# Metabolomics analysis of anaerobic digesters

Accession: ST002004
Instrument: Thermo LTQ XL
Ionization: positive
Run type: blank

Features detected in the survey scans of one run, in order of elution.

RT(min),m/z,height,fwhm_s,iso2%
19.30,117.114,1.2e4,11,-
19.30,114.091,1.0e4,24,-
19.30,204.016,8.4e3,12,-
19.31,80.993,1.6e4,9,-
19.31,105.042,1.6e4,9,-
19.31,324.075,1.2e4,5,-
19.31,222.152,8.6e3,41,-
19.31,463.303,8.5e3,57,-
19.33,96.921,1.4e4,27,-
19.33,198.950,8.9e3,7,-
19.34,60.044,3.1e5,7,-
19.34,289.113,1.0e4,23,-
19.34,281.189,8.7e3,12,-
19.34,376.932,6.0e3,5,-
19.34,119.089,5.0e3,13,-
19.36,146.093,1.2e4,14,-
19.36,83.060,8.9e3,13,-
19.36,590.426,7.3e3,19,-
19.37,200.023,3.4e5,75,-
19.37,326.067,3.2e4,26,-
19.37,310.092,7.8e3,7,-
19.37,233.079,6.2e3,11,-
19.39,165.109,8.5e4,38,-
19.39,325.073,5.1e4,6,-
19.39,207.159,7.7e3,11,-
19.39,194.595,7.0e3,68,-
19.39,241.049,6.3e3,10,-
19.40,214.083,8.2e3,5,-
19.40,243.287,7.8e3,27,-
19.40,95.060,5.9e3,11,-
19.42,120.966,1.6e5,41,-
19.42,104.107,1.8e4,28,-
19.42,507.328,6.7e3,8,-
19.43,179.035,8.6e3,9,-
19.43,267.172,6.6e3,9,-
19.43,109.076,5.6e3,8,-
19.45,60.044,3.0e5,5,-
19.45,77.071,1.1e4,47,-
19.45,164.171,6.4e3,42,-
19.46,260.044,6.1e3,8,-
19.46,124.086,5.0e3,8,-
19.48,146.094,1.3e4,11,-
19.49,655.382,5.9e3,20,-
19.52,60.044,2.8e5,5,-
19.52,105.042,1.3e4,27,-
19.54,64.015,3.4e5,5,-
19.54,182.031,1.0e4,37,-
19.54,136.937,7.7e3,8,-
19.54,547.360,7.1e3,12,-
19.54,254.157,6.3e3,12,-
19.55,324.076,1.1e4,12,-
19.55,96.921,9.1e3,11,-
19.55,59.054,6.6e3,26,-
19.55,284.085,6.4e3,13,-
19.55,59.067,6.0e3,20,-
19.57,112.895,6.2e4,51,-
19.57,325.073,4.5e4,17,-
19.57,56.049,8.4e3,37,-
19.57,346.163,6.8e3,19,-
19.58,310.092,7.7e3,7,-
19.58,311.096,5.2e3,8,-
19.60,101.071,9.4e4,35,-
19.60,415.283,6.0e3,11,-
19.61,59.062,6.1e3,8,-
19.61,183.047,5.3e3,14,-
19.63,213.934,5.4e3,5,-
19.66,507.328,1.0e4,18,-
19.66,155.087,9.0e3,12,-
19.66,378.321,8.8e3,21,-
19.66,274.274,7.2e3,31,-
19.66,193.142,6.6e3,26,-
19.67,309.098,1.4e4,11,-
19.67,419.276,1.0e4,27,-
19.67,158.985,7.2e3,10,-
19.67,256.964,7.0e3,11,-
19.67,60.349,6.1e3,21,-
19.67,155.154,5.4e3,16,-
19.69,286.122,2.1e4,31,-
19.69,59.061,1.9e4,11,-
19.69,455.347,1.2e4,41,-
19.69,289.112,1.0e4,21,-
19.69,365.157,9.9e3,31,-
19.69,267.172,8.5e3,23,-
19.69,610.178,6.2e3,10,-
19.70,83.060,9.2e3,50,-
19.70,281.189,7.3e3,15,-
19.70,95.024,6.4e3,8,-
19.73,60.044,3.4e5,5,-
19.73,524.305,1.3e4,13,-
19.73,254.157,8.2e3,7,-
19.73,207.159,7.1e3,14,-
19.73,166.113,6.1e3,20,-
19.75,310.092,9.2e3,21,-
19.76,286.099,1.1e4,19,-
19.76,182.031,9.8e3,17,-
19.76,391.224,9.7e3,59,-
19.76,459.307,7.7e3,6,-
19.76,233.078,6.9e3,13,-
19.78,64.015,3.3e5,7,-
19.78,398.002,2.6e4,107,-
